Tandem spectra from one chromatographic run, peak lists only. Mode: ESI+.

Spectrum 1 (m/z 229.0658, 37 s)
95.0469  40
99.0848  17
105.0351  36
107.0846  20
108.0205  23
109.0977  23
113.9670  22
123.0425  19
142.9446  23
145.8357  19
151.0385  100
152.0406  33
153.0705  19
156.0369  21
156.9505  19
178.0283  18
214.1447  21
224.0146  18

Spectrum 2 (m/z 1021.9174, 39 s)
277.1075  11
311.9033  26
355.8122  20
409.0059  21
495.2035  19
529.5056  26
685.1566  17
698.3990  21
698.9777  19
708.3796  28
790.7620  18
798.0987  18
944.0012  100
944.4288  20
944.9883  43
945.9890  22
1003.5106  12
1006.9493  18

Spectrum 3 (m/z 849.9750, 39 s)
185.0452  58
193.9922  39
266.9135  47
322.1754  42
378.8778  39
380.0058  46
451.8279  34
452.0310  39
452.9538  50
465.2296  46
523.9536  53
543.9684  34
620.9152  31
678.9926  49
760.2990  33
807.3625  43
808.0107  100
809.0131  55

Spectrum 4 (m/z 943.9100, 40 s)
187.0592  100
258.9752  67
309.1223  84
330.9608  82
344.8466  61
345.1238  69
400.1675  73
445.3116  82
460.9769  80
483.7999  71
584.2082  80
603.1865  67
639.1821  84
643.1025  65
703.0504  65
720.7102  59
789.9617  67
791.2879  76

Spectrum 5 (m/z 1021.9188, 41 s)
314.1565  19
374.7248  17
393.3731  24
472.9921  29
487.8967  15
501.2666  19
526.4917  26
528.5064  23
545.7611  19
545.9517  15
707.7595  16
749.1238  22
792.6261  19
804.3113  19
812.7484  21
824.9120  15
944.0004  100
945.0002  32

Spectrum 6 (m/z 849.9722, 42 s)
129.9831  14
221.9464  12
245.0007  15
259.9368  13
351.8963  12
365.0950  16
372.1827  15
378.8504  11
431.9496  12
523.9590  19
562.1590  11
675.9757  15
676.9695  17
678.0020  11
689.7635  12
742.6777  12
808.0004  100
809.0155  25

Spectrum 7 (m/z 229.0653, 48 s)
105.0310  37
134.9486  33
151.0349  100
152.0393  35
152.9474  47
200.1295  26

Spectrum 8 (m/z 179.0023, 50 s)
101.0044  100
102.9954  30
132.9632  36
144.0961  9
166.8990  31

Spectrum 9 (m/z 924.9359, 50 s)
565.9610  5
677.9766  10
789.9913  11
790.9928  4
922.0099  100
923.0101  28

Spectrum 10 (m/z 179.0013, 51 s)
100.0755  25
101.0023  100
134.9810  32
135.1035  27
167.0585  19

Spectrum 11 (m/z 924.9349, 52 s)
565.9625  5
677.9750  7
789.9906  11
922.0098  100
923.0072  29

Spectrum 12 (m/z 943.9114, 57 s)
335.0280  63
395.9865  98
429.8964  65
483.0647  57
493.8800  35
502.4748  100
545.4730  63
573.9836  80
663.5910  84
676.0706  86
682.2214  55
723.8120  49
752.7995  69
902.0013  47
922.0200  45

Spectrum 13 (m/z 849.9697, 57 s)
126.0139  53
227.9216  31
288.1068  30
299.1034  31
317.9669  36
385.8665  41
455.3837  31
501.7658  28
523.9468  29
544.0005  32
563.9810  37
640.1030  29
676.9661  34
708.2838  31
774.4830  44
807.9995  100
809.0150  48
809.9828  30

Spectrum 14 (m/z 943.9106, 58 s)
133.9771  100
217.0610  48
336.9358  68
365.0951  44
391.8669  76
396.3747  53
451.9842  61
477.8999  53
481.8233  44
627.2237  71
660.7745  64
667.8478  58
680.7149  36
688.7605  44
712.0386  52
790.0145  59
830.0013  62
941.4034  38

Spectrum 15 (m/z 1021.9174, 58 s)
313.0605  20
350.8444  30
364.8214  20
411.8642  28
442.4814  20
519.5013  41
519.9686  32
526.5192  25
528.5074  25
537.5126  26
552.7384  23
586.1818  25
649.8827  20
657.9537  23
701.6843  18
709.9585  23
740.3639  21
943.9920  100

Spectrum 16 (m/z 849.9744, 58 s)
114.9870  16
254.9715  16
276.9815  18
303.9725  14
342.9901  18
388.1490  14
411.9329  13
420.8545  24
421.9780  15
529.7068  15
563.9724  16
583.9772  17
618.2845  14
656.0154  15
675.9885  14
790.9463  14
807.9944  100
809.0206  22

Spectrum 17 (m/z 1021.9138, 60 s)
172.0649  27
339.9856  30
402.1285  32
424.9265  22
449.0190  25
519.4892  28
519.9959  22
528.4875  28
529.0059  37
541.1452  22
783.6760  22
841.7097  24
881.9305  22
882.6931  27
902.7786  24
943.9915  100
944.0737  23
944.9899  35

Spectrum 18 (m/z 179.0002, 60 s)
101.0050  100
109.1144  21
118.0026  30
121.0288  21

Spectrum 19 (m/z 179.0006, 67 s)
101.0043  100
166.0722  48
167.0469  6
169.0165  37

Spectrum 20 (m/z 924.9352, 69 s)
565.9594  5
677.9766  6
789.9919  10
922.0098  100
923.0116  31

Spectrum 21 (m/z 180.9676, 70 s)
95.9348  11
101.0022  100
102.0062  52
179.0016  41

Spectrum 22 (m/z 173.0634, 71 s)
116.9307  47
138.9503  100
144.0484  40
156.0718  44
156.9632  34

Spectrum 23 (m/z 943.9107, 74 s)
200.0987  55
321.9611  71
330.9754  71
419.9856  84
442.4900  71
460.8275  59
502.1674  90
504.1538  76
505.8756  100
509.0137  88
615.0973  84
621.9174  78
663.7657  86
787.9720  55
789.9955  73
868.9241  69
886.9675  76
931.9391  78

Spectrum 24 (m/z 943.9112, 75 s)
424.9964  90
442.5067  90
481.1074  92
484.8774  69
498.8860  74
546.3102  62
637.7240  13
641.1460  97
645.7599  79
731.3059  67
739.7687  77
746.0499  100
829.9845  59
836.8326  85
932.6925  69
934.2612  82

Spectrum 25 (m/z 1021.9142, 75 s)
98.9739  20
136.9721  19
265.1024  15
382.3409  25
390.7805  16
480.9939  18
519.4698  28
528.4999  21
591.8281  17
599.1027  22
627.0794  21
719.1138  15
942.5093  16
943.9868  100
944.9972  36
945.1689  20
945.9783  17
993.5684  18

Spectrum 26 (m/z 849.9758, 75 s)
133.9818  24
165.0736  20
218.9710  18
245.9488  26
269.7627  24
319.9325  24
345.0758  28
349.9877  18
404.9751  19
409.0421  23
518.8123  18
543.9590  24
563.9537  21
676.0075  19
806.5427  17
807.9985  100
808.0746  21
809.9487  16

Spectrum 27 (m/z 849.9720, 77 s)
236.9599  21
299.9234  29
317.1977  28
327.0050  28
337.9634  35
338.9996  24
349.9507  21
444.9005  26
502.0026  23
543.9625  41
568.8038  24
626.1631  26
635.9794  25
638.9311  25
655.8071  22
675.9757  42
736.3738  25
807.9922  100

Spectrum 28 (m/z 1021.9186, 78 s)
226.0630  16
234.1257  15
498.5798  16
519.4930  16
528.5082  15
529.4923  30
550.1782  18
642.0842  16
649.3865  13
706.7128  13
712.8151  15
839.7374  18
922.1906  17
943.5186  15
943.9965  100
944.0811  18
944.9676  18
946.0266  12

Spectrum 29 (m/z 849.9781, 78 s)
226.9975  21
245.9459  26
328.2623  21
375.9399  25
416.8718  23
471.9503  25
503.9488  22
523.9519  21
531.9726  23
635.9769  20
641.7262  23
676.0095  38
676.9878  23
695.8303  21
753.6581  22
808.0054  100
808.1324  22
809.0021  19

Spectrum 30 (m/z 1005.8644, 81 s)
523.9524  43
545.9435  66
571.2132  9
584.9453  49
587.7692  75
593.8156  100
646.7726  64
688.8505  19
703.8327  49
714.9902  51
724.3435  26
736.7687  51
856.1082  55
901.9731  62
943.9666  45
945.3232  25
946.5289  34
980.6896  40

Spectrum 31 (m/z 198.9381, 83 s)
102.9592  40
116.9330  44
120.9546  43
134.9466  31
138.9562  100
139.9604  52
140.9604  49
162.9687  54
171.0747  42
174.9689  44

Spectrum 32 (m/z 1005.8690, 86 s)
242.7761  12
301.1692  68
519.9969  100
690.8212  56
814.2714  56
833.7971  22
901.9852  71
924.1381  100
943.9777  63
944.0800  100
945.0358  68
966.2104  41
997.2305  39
1002.5605  44

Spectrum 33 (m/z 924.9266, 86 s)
565.9607  6
677.9811  7
789.9891  13
922.0092  100
923.0131  31

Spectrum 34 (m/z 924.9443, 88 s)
565.9685  5
677.9792  10
789.9916  8
922.0114  100
923.0114  28

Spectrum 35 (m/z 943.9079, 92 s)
159.0571  65
175.0382  86
194.1144  100
393.2989  57
442.4738  78
448.9523  71
508.7674  57
530.7846  80
557.7194  75
586.1973  53
605.6630  71
635.0089  63
656.9548  75
694.2094  94
801.0822  49
881.9911  61
902.0208  67
940.1537  65

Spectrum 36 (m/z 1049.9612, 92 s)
129.0554  100
163.0525  25
173.9184  28
318.6563  32
597.8522  37
619.9642  16
662.6749  8
677.9567  27
754.7241  38
789.9629  21
809.1287  22
843.1031  26
922.0096  20
959.9232  26
1005.9492  51
1007.0137  28

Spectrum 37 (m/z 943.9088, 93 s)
146.0811  100
321.9326  53
357.8875  69
465.7750  64
472.9059  67
474.7773  65
496.9811  58
498.5031  87
500.5054  69
549.7252  78
590.7968  60
666.8920  60
693.8312  71
766.9974  55
789.9621  56
810.4587  56
903.0183  55
942.0331  93

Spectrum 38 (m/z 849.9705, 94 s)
258.9625  12
317.9246  13
320.9758  11
346.9231  11
409.9362  11
432.9431  14
471.4702  16
523.9564  16
543.9778  14
584.0065  13
587.9760  12
655.9904  16
656.1076  13
675.9935  14
678.0492  11
695.9978  16
808.0010  100
808.9846  12

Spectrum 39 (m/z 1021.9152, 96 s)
156.1017  25
442.9131  29
445.5304  28
519.4701  25
521.9859  23
526.5067  35
526.9993  23
527.0312  34
566.4758  32
639.3587  23
677.1376  23
774.6943  23
828.9762  25
894.4335  27
943.9682  100
944.0688  32
944.1296  27
944.9899  48

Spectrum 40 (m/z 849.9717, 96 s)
95.0093  16
108.0258  18
109.8725  18
134.9996  19
172.1173  18
234.9576  22
243.9369  17
319.9326  22
343.9604  21
379.0290  17
398.7797  20
501.0068  16
542.9294  19
543.9501  21
663.3508  22
667.8433  19
806.3962  21
807.9948  100

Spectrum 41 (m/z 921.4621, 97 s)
236.9557  9
248.9127  7
319.9287  17
321.9269  23
341.9370  9
342.9162  8
433.9439  11
453.9461  25
454.9247  15
545.9506  11
565.9633  35
566.9602  11
657.9872  13
677.9758  74
678.9822  19
789.9886  100
790.9911  33
807.9960  8

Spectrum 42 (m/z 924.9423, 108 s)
565.9630  5
677.9756  7
789.9916  11
922.0083  100
923.0117  28

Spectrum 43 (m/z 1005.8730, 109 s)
154.9453  68
325.9264  83
421.9499  70
423.1321  81
455.9280  49
489.9083  100
529.0206  45
630.7382  66
655.7716  40
683.9804  51
689.0643  40
707.3741  47
791.3615  87
810.9408  53
888.2548  57
902.0145  87
921.9971  40
943.9915  70

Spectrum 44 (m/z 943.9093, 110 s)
120.0000  100
274.8134  10
315.1101  77
459.3083  67
463.7932  60
527.0269  40
545.9805  81
546.8224  77
635.6959  46
642.0338  75
681.8015  63
707.8877  40
708.7457  42
727.6355  65
734.9437  48
738.7305  63
750.4927  90
909.8912  10

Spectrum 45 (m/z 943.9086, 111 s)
107.9680  59
115.0341  93
203.0486  63
217.0877  100
396.4823  61
404.9955  66
442.4859  86
498.4777  75
523.8566  81
534.7762  59
578.9873  61
693.7426  58
723.8292  78
765.3069  53
791.2609  75
829.9567  54
901.9788  54
902.0326  56

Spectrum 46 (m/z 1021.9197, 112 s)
136.9746  28
218.9566  30
362.3326  29
414.9765  30
463.0692  32
512.8377  28
519.4976  27
527.0087  45
590.7738  32
634.7932  36
692.0192  30
750.8200  36
831.2816  34
943.9968  100
944.9691  20
945.0134  33
945.7574  20
945.9955  21

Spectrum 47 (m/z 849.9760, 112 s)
306.1030  20
308.9688  30
320.8768  32
459.8160  26
481.8546  23
490.7501  26
536.1900  21
538.2010  22
543.9664  28
552.8984  28
555.9489  26
563.9686  29
612.8493  20
676.9775  21
703.9434  20
807.9986  100
809.0099  70
810.9977  22

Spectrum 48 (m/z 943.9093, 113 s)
168.9573  59
170.9784  64
253.8833  50
372.0531  38
395.4885  100
499.0024  67
508.0227  39
516.5040  67
641.9031  55
649.7572  53
680.2906  80
716.6942  77
812.6198  45
814.7599  67
901.9853  59
902.9957  39
941.2466  50
942.0100  50

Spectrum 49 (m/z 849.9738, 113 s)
243.9527  35
247.9287  19
359.9465  19
390.8126  22
433.9630  20
436.9405  20
444.7793  20
524.8594  19
543.9528  20
561.6649  17
592.0228  18
651.0057  18
655.9785  20
675.9681  19
695.9882  23
808.0048  100
809.0053  28
811.0208  26

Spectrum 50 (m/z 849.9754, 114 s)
299.9308  16
317.9394  13
320.9199  14
368.9963  14
432.1327  13
513.8753  13
543.9556  18
544.0345  18
563.9738  18
583.9594  13
598.1349  16
652.8352  13
691.0831  16
693.9786  21
714.0544  15
753.1018  15
807.9970  100
809.0109  13

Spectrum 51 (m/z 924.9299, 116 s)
321.9295  5
677.9777  5
789.9836  11
922.0092  100
923.0087  34

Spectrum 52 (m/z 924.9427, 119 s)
453.9457  5
565.9659  6
677.9769  11
789.9924  10
922.0098  100
923.0111  37

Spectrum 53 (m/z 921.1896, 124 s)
155.9801  7
212.9209  8
247.9286  7
250.9120  11
321.9318  10
341.9341  10
433.9345  7
453.9475  10
454.9286  22
543.9669  9
545.9565  11
565.9644  43
566.9507  10
657.9758  9
677.9750  54
678.9785  14
789.9909  100
790.9897  17

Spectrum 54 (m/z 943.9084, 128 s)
247.9320  57
277.1876  57
394.8716  91
397.1051  59
473.6818  74
512.9870  57
545.9532  66
551.8793  60
572.7986  64
573.9804  89
576.7777  57
632.7448  51
651.6206  62
654.7893  57
677.8847  98
704.7152  51
734.3621  100
927.0448  62

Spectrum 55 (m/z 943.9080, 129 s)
312.3751  100
395.4848  87
442.9767  68
451.9939  58
498.4827  81
502.5476  48
505.6843  66
507.4939  85
523.8527  48
640.8350  50
693.7434  77
745.7690  58
753.7028  56
808.7672  66
851.5383  50
872.5367  65
886.7679  53
901.9559  52

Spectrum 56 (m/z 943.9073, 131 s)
313.1671  71
362.0907  100
395.4769  94
398.8123  35
407.8727  42
451.4948  81
490.7420  35
498.5095  79
517.9210  67
528.7744  42
644.6898  73
677.9730  73
682.8109  90
729.1243  62
729.7209  54
819.5676  62
921.9925  60
928.4574  27

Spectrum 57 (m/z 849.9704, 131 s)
164.9564  22
167.9372  17
272.1448  21
302.2203  22
348.9729  25
386.9787  20
411.9341  19
439.9870  20
471.9640  17
568.7859  15
623.8409  20
626.7571  22
660.9453  16
675.9781  16
676.0364  15
695.9940  22
808.0031  100
809.0079  18

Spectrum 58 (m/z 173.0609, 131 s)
116.9374  38
156.9669  100
156.9866  47

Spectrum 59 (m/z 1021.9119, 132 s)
135.0022  25
171.0563  33
392.3054  29
434.9132  23
454.9647  26
498.4828  41
507.5118  24
632.0092  27
653.7459  24
715.8425  25
777.7007  17
845.1508  39
912.8183  17
943.9677  100
944.9814  33
945.0549  20
945.1283  35
966.2297  23

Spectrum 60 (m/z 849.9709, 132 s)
215.0316  26
248.9138  26
286.8827  34
287.9759  23
299.6897  23
307.1773  28
335.3897  26
379.1692  34
424.1117  31
523.9620  23
548.7795  25
563.9672  44
581.9559  26
614.0823  28
645.9334  29
677.0146  26
808.0020  100
809.0032  32

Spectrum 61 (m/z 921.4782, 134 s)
247.9336  8
319.9352  8
321.9289  11
341.9306  8
433.9458  12
451.9538  12
453.9456  10
454.9352  8
523.9589  7
545.9518  16
546.9512  8
565.9669  41
657.9777  15
677.9769  69
678.9741  17
769.9905  10
789.9893  100
790.9900  17

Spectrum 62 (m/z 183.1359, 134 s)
97.9571  100
111.0690  35
116.9696  39
146.9967  30
160.9199  60

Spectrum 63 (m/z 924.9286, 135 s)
565.9621  6
677.9763  14
789.9863  11
790.9939  4
922.0097  100
923.0068  36

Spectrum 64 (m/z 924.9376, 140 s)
321.9246  5
453.9460  4
565.9586  5
677.9772  9
789.9886  13
922.0104  100
923.0118  31

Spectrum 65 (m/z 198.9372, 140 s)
110.1032  10
134.9328  50
138.9100  27
138.9475  54
156.9634  88
174.9725  100

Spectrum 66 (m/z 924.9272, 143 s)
677.9727  11
789.9875  11
922.0102  100
923.0136  29

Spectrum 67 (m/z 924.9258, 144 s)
545.9613  5
565.9612  8
677.9736  12
789.9869  12
922.0095  100
923.0128  35

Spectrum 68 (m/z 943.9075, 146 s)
201.1110  56
426.0921  59
451.4914  80
451.9853  61
498.5093  100
528.8108  67
542.8700  57
545.9625  52
589.2227  56
678.0142  63
720.7332  56
733.9360  63
763.8220  74
769.9531  81
780.1165  76
902.0096  74
922.0103  56
940.1301  61

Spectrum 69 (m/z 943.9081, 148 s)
95.0133  44
294.1276  40
325.9160  7
380.7207  7
420.8841  31
421.3497  10
424.4682  100
431.2065  57
481.3266  77
528.4950  51
534.1832  33
703.8226  24
722.8504  7
773.8038  14
894.6372  39
901.9976  39
908.9020  47

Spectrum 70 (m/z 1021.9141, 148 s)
428.1498  40
462.1708  62
485.0230  41
526.4927  56
551.0613  34
566.8272  30
602.7676  31
629.0657  27
642.1555  38
657.8430  28
698.7844  31
739.8947  42
834.7064  33
925.0886  38
943.9819  100
944.9993  47
984.9264  29
1002.0128  36

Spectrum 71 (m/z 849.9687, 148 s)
208.9699  17
228.0033  21
256.9653  20
319.9331  27
340.9154  23
425.4692  22
455.2574  16
530.6566  17
544.9552  16
552.7211  23
563.9549  17
599.0113  19
694.0211  21
699.3684  20
807.8334  18
808.0002  100
809.0137  32
809.9885  29

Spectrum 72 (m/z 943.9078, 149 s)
391.2692  57
395.9795  100
407.3181  61
413.2638  43
442.9556  23
498.4825  13
501.9409  57
643.8863  26
671.7946  50
677.8223  54
733.6502  31
786.7672  32
790.9985  32
817.9898  20
863.6249  32
875.9500  36
929.1180  8

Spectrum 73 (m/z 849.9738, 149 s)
111.9790  15
236.9595  17
237.9783  18
359.9617  15
460.9907  15
501.9855  17
513.8030  17
521.7775  20
543.9648  20
581.9749  15
635.9725  19
656.0170  19
660.7966  16
675.9750  21
808.0012  100
808.9894  17
809.0896  16
810.0012  17

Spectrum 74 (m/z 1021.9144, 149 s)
433.8678  33
659.8403  20
663.4286  41
665.8091  34
690.7430  20
715.7624  37
779.7329  20
810.9587  17
813.2498  28
820.6272  23
849.6865  27
902.0154  18
924.6709  24
926.3661  20
943.9921  100
944.9730  30
945.4583  25
1007.6965  37

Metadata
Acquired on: maXis
Run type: standard
Method: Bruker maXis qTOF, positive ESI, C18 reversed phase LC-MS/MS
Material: natural product library compound MLS000736497
Dataset: NIH Natural Products Library
